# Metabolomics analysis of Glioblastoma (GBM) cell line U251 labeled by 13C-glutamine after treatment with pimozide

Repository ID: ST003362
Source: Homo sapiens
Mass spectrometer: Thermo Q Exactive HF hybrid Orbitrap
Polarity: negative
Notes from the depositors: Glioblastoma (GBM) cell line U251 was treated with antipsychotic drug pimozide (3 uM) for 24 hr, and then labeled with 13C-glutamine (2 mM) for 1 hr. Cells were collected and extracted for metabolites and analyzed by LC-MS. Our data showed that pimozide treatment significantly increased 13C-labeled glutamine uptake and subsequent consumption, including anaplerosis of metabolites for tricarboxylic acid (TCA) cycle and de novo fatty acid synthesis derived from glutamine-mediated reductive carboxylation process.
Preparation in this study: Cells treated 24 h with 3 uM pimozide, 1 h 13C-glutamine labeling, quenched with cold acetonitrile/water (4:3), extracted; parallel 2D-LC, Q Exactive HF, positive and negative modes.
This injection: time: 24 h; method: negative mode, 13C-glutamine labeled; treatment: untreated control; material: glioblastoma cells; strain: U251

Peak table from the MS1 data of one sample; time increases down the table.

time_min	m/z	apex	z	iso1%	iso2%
5.81	189.039	5.9e5	-	-	-
5.81	326.910	5.5e5	1	12	30
5.81	302.966	4.6e5	1	20	50
5.81	305.044	2.9e5	-	-	-
5.81	228.980	2.8e5	-	-	-
5.81	232.059	1.1e6	1	11	-
5.81	246.001	1.7e5	-	-	-
5.82	342.924	1.7e5	-	-	-
5.82	269.054	8.6e5	1	9	32
5.82	176.056	6.0e5	1	4	-
5.82	222.030	2.0e5	-	-	-
5.82	324.913	6.9e5	1	16	-
5.82	147.044	6.1e5	-	-	-
5.82	207.049	3.2e5	-	-	-
5.82	227.985	1.9e5	-	-	-
5.82	155.866	1.3e6	-	-	-
5.82	260.965	9.9e5	-	-	-
5.82	262.962	5.2e5	-	-	-
5.82	210.931	2.7e5	-	-	-
5.82	157.863	2.5e5	-	-	-
5.82	267.016	2.0e5	-	-	-
5.82	299.022	1.6e5	-	-	-
5.83	159.030	5.4e5	1	11	-
5.83	162.023	5.0e5	-	-	-
5.83	260.059	4.5e5	-	-	-
5.83	195.013	2.1e5	-	-	-
5.83	132.900	1.9e5	-	-	-
5.84	154.869	2.2e5	-	-	-
5.84	235.072	1.6e5	-	-	-
5.86	258.818	1.4e6	-	-	-
5.87	256.822	1.6e6	-	-	-
5.87	253.827	1.3e6	-	-	-
5.87	193.816	1.2e6	-	-	-
5.87	221.842	6.9e5	-	-	-
5.87	260.815	4.8e5	-	-	-
5.87	179.841	4.8e5	-	-	-
5.87	196.811	4.3e5	-	-	-
5.87	181.838	3.4e5	-	-	-
5.87	319.826	2.1e5	-	-	-
5.87	291.882	1.6e5	-	-	-
5.87	171.832	5.1e5	-	-	-
5.87	157.037	6.8e5	-	-	-
5.88	219.845	1.0e6	-	-	-
5.88	169.834	1.0e6	-	-	-
5.88	261.812	9.8e5	-	-	-
5.88	167.837	7.3e5	-	-	-
5.88	232.854	3.6e5	-	-	-
5.88	219.078	3.0e5	-	-	-
5.88	234.851	2.8e5	-	-	-
5.88	327.859	2.1e5	-	-	-
5.88	177.845	2.0e5	-	-	-
5.88	329.856	1.8e5	-	-	-
5.88	172.843	4.5e5	-	-	-
5.88	174.840	4.5e5	-	-	-
5.88	203.799	2.0e5	-	-	-
5.88	176.837	1.6e5	-	-	-
5.88	405.838	1.6e5	-	-	-
5.88	64.205	1.6e5	-	-	-
5.89	315.833	8.9e5	-	-	-
5.89	317.830	7.0e5	-	-	-
5.89	369.860	2.2e5	-	-	-
5.89	64.205	1.8e5	-	-	-
5.89	128.960	3.1e5	-	-	-
5.92	243.062	3.5e5	-	-	-
5.92	176.056	3.6e5	1	5	-
5.92	233.048	2.2e5	-	-	-
5.93	198.075	6.5e5	1	9	-
5.93	225.989	1.6e5	-	-	-
5.94	207.049	4.8e5	-	-	-
5.94	226.075	3.3e5	1	13	-
5.94	267.016	3.3e5	1	17	-
5.94	189.039	7.8e5	-	-	-
5.94	302.966	7.7e5	1	18	36
5.94	187.043	6.6e5	-	-	-
5.94	290.928	3.8e5	1	7	88
5.94	276.017	2.1e5	-	-	-
5.94	92.928	1.9e5	-	-	-
5.94	338.943	1.7e5	-	-	-
5.94	167.018	8.0e5	-	-	-
5.94	178.054	3.8e5	-	-	-
5.94	305.045	1.8e5	-	-	-
5.94	215.032	1.8e5	-	-	-
5.98	170.833	1.7e5	-	-	-
5.98	144.923	8.6e5	-	-	-
5.98	221.842	3.8e5	-	-	-
5.98	171.832	3.4e5	-	-	-
5.98	218.962	2.0e5	1	11	-
5.98	369.860	1.9e5	1	13	71
5.99	315.833	9.5e5	1	13	73
5.99	256.822	9.3e5	-	-	-
5.99	258.818	8.7e5	-	-	-
5.99	253.826	7.8e5	-	-	-
5.99	219.845	6.3e5	-	-	-
5.99	169.834	6.2e5	-	-	-
5.99	261.812	5.2e5	-	-	-
5.99	167.837	4.9e5	-	-	-
5.99	260.815	2.7e5	-	-	-
5.99	232.854	2.1e5	-	-	-
5.99	319.826	1.7e5	-	-	-
6.01	172.958	5.6e5	-	-	-
6.01	271.069	4.0e5	-	-	-
6.01	299.070	2.5e5	-	-	-
6.02	137.987	2.4e5	-	-	-
6.02	228.980	3.3e5	-	-	-
6.03	155.002	3.1e5	-	-	-
6.03	105.019	2.5e5	-	-	-
6.03	227.985	2.2e5	-	-	-
6.03	187.942	3.1e5	-	-	-
6.04	169.014	2.0e5	-	-	-
6.04	193.017	8.0e5	-	-	-
6.04	299.022	1.8e5	-	-	-
6.04	165.019	4.2e5	1	10	-
6.04	98.972	1.8e5	-	-	-
6.05	127.001	5.7e5	-	-	-
6.05	209.045	2.2e5	-	-	-
6.05	121.029	2.4e5	-	-	-
6.05	166.051	2.2e5	-	-	-
6.05	72.993	1.7e5	-	-	-
6.05	276.017	1.6e5	-	-	-
6.06	189.039	7.6e5	1	8	-
6.06	115.004	5.3e5	-	-	-
6.06	115.040	2.1e5	-	-	-
6.06	135.021	1.1e6	-	-	-
6.06	207.049	4.5e5	1	10	-
6.06	195.013	2.3e5	-	-	-
6.06	192.033	1.4e6	1	6	5
6.06	136.024	8.4e5	-	-	-
6.06	198.075	5.8e5	1	8	-
6.06	75.009	5.0e5	-	-	-
6.06	226.075	3.1e5	-	-	-
6.06	142.982	2.5e5	-	-	-
6.07	269.054	3.3e5	-	-	-
6.07	119.017	3.1e5	-	-	-
6.07	290.928	4.8e5	1	6	92
6.07	294.922	1.7e5	-	-	-
6.07	335.796	1.6e5	-	-	-
6.08	221.842	4.1e5	-	-	-
6.08	258.818	9.7e5	-	-	-
6.08	219.845	6.8e5	-	-	-
6.09	256.822	1.0e6	-	-	-
6.09	253.826	8.6e5	-	-	-
6.09	260.815	3.2e5	-	-	-
6.09	104.954	1.6e5	-	-	-
6.10	261.812	6.9e5	1	5	-
6.10	327.859	1.8e5	-	-	-
6.11	102.957	4.7e5	-	-	-
6.11	182.871	2.3e5	-	-	-
6.12	179.841	8.5e5	-	-	-
6.12	183.834	2.6e5	-	-	-
6.12	181.837	7.5e5	-	-	-
6.12	257.062	1.7e5	-	-	-
6.13	258.056	5.8e5	-	-	-
6.13	222.100	1.7e5	-	-	-
6.14	218.086	1.7e5	-	-	-
6.14	151.061	2.9e5	-	-	-
6.15	132.012	8.1e5	-	-	-
6.15	175.025	1.8e5	-	-	-
6.17	203.799	1.3e6	-	-	-
6.17	200.805	1.6e6	-	-	-
6.17	134.018	6.0e5	-	-	-
6.17	209.833	3.6e5	-	-	-
6.17	165.019	2.0e5	-	-	-
6.17	178.054	1.9e5	-	-	-
6.17	202.802	3.8e5	-	-	-
6.17	119.017	3.3e5	-	-	-
6.17	127.870	1.7e5	-	-	-
6.18	207.836	8.8e5	-	-	-
6.18	282.084	8.6e5	-	-	-
6.18	184.020	5.4e5	-	-	-
6.18	125.873	2.6e5	-	-	-
6.18	264.959	2.1e5	-	-	-
6.18	284.955	1.9e5	-	-	-
6.18	188.057	1.7e5	-	-	-
6.18	205.840	9.3e5	-	-	-
6.18	150.039	2.7e5	-	-	-
6.18	186.017	2.4e5	-	-	-
6.19	149.047	3.6e5	-	-	-
6.19	170.833	2.8e5	-	-	-
6.19	111.009	1.7e5	-	-	-
6.19	338.943	5.4e5	1	13	52
6.19	303.966	3.6e5	-	-	-
6.19	356.994	3.0e5	-	-	-
6.19	115.921	3.0e5	-	-	-
6.19	342.925	2.0e5	-	-	-
6.19	162.023	6.0e5	-	-	-
6.19	244.995	2.9e5	-	-	-
6.19	130.051	2.6e5	-	-	-
6.19	177.845	2.3e5	-	-	-
6.19	223.020	2.3e5	-	-	-
6.19	243.000	2.1e5	-	-	-
6.19	218.067	2.0e5	-	-	-
6.19	305.045	1.9e5	-	-	-
6.19	324.914	1.9e5	-	-	-
6.19	416.961	1.9e5	-	-	-
6.19	344.994	1.8e5	-	-	-
6.20	175.839	5.0e5	-	-	-
6.20	225.989	4.1e5	-	-	-
6.20	267.016	2.8e5	-	-	-
6.20	378.974	2.3e5	-	-	-
6.20	342.997	2.1e5	-	-	-
6.20	246.937	4.6e5	-	-	-
6.20	354.997	4.2e5	1	19	-
6.20	147.030	2.7e5	-	-	-
6.20	170.848	3.3e5	-	-	-
6.20	414.964	2.7e5	-	-	-
6.20	228.981	2.7e5	-	-	-
6.20	197.999	1.9e5	-	-	-
6.21	309.112	6.0e5	-	-	-
6.21	173.843	5.1e5	-	-	-
6.21	80.975	4.1e5	-	-	-
6.21	168.991	2.6e5	-	-	-
6.21	176.837	1.5e6	-	-	-
6.22	247.093	2.0e5	-	-	-
6.22	329.856	1.8e5	-	-	-
6.22	178.834	1.8e5	-	-	-
6.24	239.044	2.3e5	-	-	-
6.24	168.832	1.7e5	-	-	-
6.24	173.057	2.9e5	-	-	-
6.25	203.067	1.1e6	-	-	-
6.25	126.020	4.9e5	-	-	-
6.26	144.030	1.2e6	-	-	-
6.28	255.054	4.8e5	-	-	-
6.28	157.077	3.5e5	-	-	-
6.28	257.051	2.0e5	-	-	-
6.28	187.043	1.8e5	-	-	-
6.30	261.812	8.5e5	-	-	-
6.30	317.830	1.8e5	-	-	-
6.30	258.818	1.4e6	-	-	-
6.30	253.826	1.2e6	-	-	-
6.30	260.815	4.1e5	-	-	-
6.30	82.972	2.7e5	-	-	-
6.30	256.822	1.4e6	-	-	-
6.30	315.833	2.8e5	-	-	-
6.31	168.078	2.7e5	-	-	-
6.31	232.853	2.1e5	-	-	-
6.32	221.093	2.1e5	-	-	-
6.32	505.988	2.3e5	-	-	-
6.33	305.068	1.7e5	-	-	-
6.34	196.074	8.7e5	-	-	-
6.34	146.082	5.5e5	-	-	-
6.35	198.071	3.2e5	-	-	-
6.35	178.073	1.9e5	-	-	-
6.35	150.023	4.5e5	-	-	-
6.35	168.833	2.4e5	-	-	-
6.35	187.109	1.9e5	-	-	-
6.35	119.017	2.1e5	-	-	-
6.36	115.004	3.2e5	-	-	-
6.36	170.997	2.3e5	-	-	-
6.36	246.046	1.8e5	-	-	-
6.36	165.034	7.9e5	-	-	-
6.36	247.039	7.3e5	-	-	-
6.36	167.020	7.1e5	-	-	-
6.36	305.963	3.9e5	-	-	-
6.36	267.016	3.8e5	-	-	-
6.36	344.922	1.8e5	-	-	-
6.37	333.799	6.7e5	-	-	-
6.37	166.051	6.3e5	-	-	-
6.37	263.962	5.4e5	-	-	-
6.37	320.062	4.6e5	-	-	-
6.37	344.993	3.8e5	-	-	-
6.37	138.056	3.5e5	-	-	-
6.37	276.913	2.6e5	-	-	-
6.37	342.997	3.4e5	-	-	-
6.37	197.999	3.2e5	-	-	-
6.37	138.890	2.2e5	-	-	-
6.37	205.046	5.5e5	1	19	21
6.37	297.822	5.5e5	-	-	-
6.37	234.920	4.5e5	-	-	-
6.37	244.995	4.5e5	-	-	-
6.37	363.933	3.2e5	-	-	-
6.37	249.110	2.6e5	-	-	-
6.37	377.085	2.4e5	-	-	-
6.37	278.910	2.7e5	-	-	-
6.37	312.908	2.3e5	-	-	-
6.37	613.143	2.3e5	-	-	-
6.37	306.959	2.3e5	-	-	-
6.38	362.933	1.3e6	-	-	-
6.38	335.796	6.6e5	-	-	-
6.38	167.837	5.2e5	-	-	-
6.38	299.819	3.9e5	-	-	-
6.38	443.168	2.0e5	-	-	-
6.38	225.989	9.2e5	-	-	-
6.38	290.904	7.9e5	-	-	-
6.38	227.985	7.1e5	-	-	-
6.38	232.924	7.1e5	-	-	-
6.38	284.955	6.1e5	-	-	-
6.38	378.974	6.0e5	-	-	-
6.38	414.964	5.5e5	1	37	52
6.38	320.977	4.5e5	-	-	-
6.38	356.994	4.1e5	-	-	-
6.38	366.885	3.6e5	-	-	-
6.38	364.930	3.5e5	-	-	-
6.38	337.793	3.5e5	-	-	-
6.38	612.148	3.3e5	-	-	-
6.38	330.919	2.4e5	-	-	-
6.38	492.941	2.3e5	-	-	-
6.38	380.944	2.0e5	-	-	-
6.38	341.940	2.0e5	-	-	-
6.38	265.020	1.9e5	-	-	-
6.38	179.056	1.9e5	-	-	-
6.38	332.916	1.8e5	-	-	-
6.38	82.972	4.2e5	-	-	-
6.38	355.999	2.2e5	-	-	-
6.38	277.020	2.1e5	-	-	-
6.38	162.023	1.3e6	-	-	-
6.39	261.965	1.3e6	-	-	-
6.39	146.046	3.2e5	-	-	-
6.39	219.077	2.8e5	-	-	-
6.39	151.062	2.5e5	-	-	-
6.39	128.999	2.2e5	-	-	-
6.39	354.997	6.9e5	-	-	-
6.39	300.997	6.9e5	-	-	-
6.39	174.946	5.0e5	-	-	-
6.39	364.889	2.8e5	-	-	-
6.39	306.076	2.6e5	-	-	-
6.39	196.903	1.8e5	-	-	-
6.39	272.882	1.7e5	-	-	-
6.39	611.145	1.2e6	-	-	-
6.39	616.161	5.6e5	-	-	-
6.39	287.911	5.2e5	-	-	-
6.39	289.907	4.1e5	-	-	-
6.39	369.132	2.6e5	-	-	-
6.40	357.132	2.4e5	-	-	-
6.40	322.929	2.3e5	-	-	-
6.40	255.054	2.3e5	-	-	-
6.40	149.007	1.4e6	-	-	-
6.40	96.969	1.1e6	-	-	-
6.40	275.054	4.3e5	-	-	-
6.40	242.999	3.8e5	-	-	-
6.40	173.957	2.0e5	-	-	-
6.40	305.017	1.7e5	-	-	-
6.40	211.930	1.3e6	-	-	-
6.40	184.985	8.5e5	-	-	-
6.40	230.007	3.6e5	-	-	-
6.40	134.943	2.2e5	-	-	-
6.40	252.941	2.0e5	-	-	-
6.41	154.869	8.2e5	-	-	-
6.41	173.046	1.7e5	-	-	-
6.42	78.959	1.7e5	-	-	-
6.42	156.866	5.0e5	-	-	-
6.42	228.981	4.5e5	-	-	-
6.42	195.905	3.5e5	-	-	-
6.42	158.046	3.3e5	-	-	-
6.42	316.081	2.7e5	-	-	-
6.42	230.801	2.6e5	-	-	-
6.42	324.914	2.4e5	-	-	-
6.42	340.940	9.5e5	-	-	-
6.42	171.831	4.3e5	-	-	-
6.42	380.971	2.9e5	-	-	-
6.42	168.836	2.9e5	-	-	-
6.42	431.168	2.5e5	-	-	-
6.42	205.840	1.4e6	-	-	-
6.42	132.868	1.3e6	-	-	-
6.42	132.900	8.3e5	-	-	-
6.42	169.834	7.3e5	-	-	-
6.42	264.959	4.2e5	-	-	-
6.42	168.990	4.1e5	-	-	-
6.42	234.800	3.3e5	-	-	-
6.42	259.059	2.8e5	-	-	-
6.43	181.837	3.3e5	-	-	-
6.43	231.931	2.5e5	-	-	-
6.43	187.061	2.0e5	-	-	-
6.43	175.025	1.8e5	-	-	-
6.43	209.833	4.1e5	-	-	-
6.43	127.870	3.2e5	-	-	-
6.43	88.988	2.3e5	-	-	-
6.43	207.836	1.4e6	-	-	-
6.43	115.921	5.3e5	-	-	-
6.43	213.879	4.2e5	-	-	-
6.43	204.033	3.7e5	-	-	-
6.43	286.951	2.1e5	-	-	-
6.43	219.855	2.0e5	-	-	-
6.43	274.897	1.9e5	-	-	-
6.43	276.894	1.7e5	-	-	-
6.44	100.933	9.4e5	-	-	-
6.44	157.863	8.3e5	-	-	-
6.44	125.873	5.5e5	-	-	-
6.44	151.874	3.3e5	-	-	-
6.44	172.831	3.1e5	-	-	-
6.44	72.993	2.0e5	-	-	-
6.44	221.852	1.8e5	-	-	-
6.44	228.010	1.1e6	-	-	-
6.44	137.892	6.9e5	-	-	-
6.44	170.833	5.2e5	-	-	-
6.44	161.045	2.7e5	-	-	-
6.44	236.799	2.2e5	-	-	-
6.44	121.029	2.2e5	-	-	-
6.44	231.802	1.9e5	-	-	-
6.44	341.940	1.8e5	-	-	-
6.44	134.047	1.8e5	-	-	-
6.44	114.056	1.5e6	-	-	-
6.44	130.957	1.4e6	-	-	-
6.44	132.954	4.9e5	-	-	-
6.44	144.923	4.3e5	-	-	-
6.44	339.943	4.3e5	-	-	-
6.44	232.800	2.3e5	-	-	-
6.44	119.073	2.2e5	-	-	-
6.44	233.801	2.1e5	-	-	-
6.44	137.986	1.6e5	-	-	-
6.45	165.836	5.1e5	-	-	-
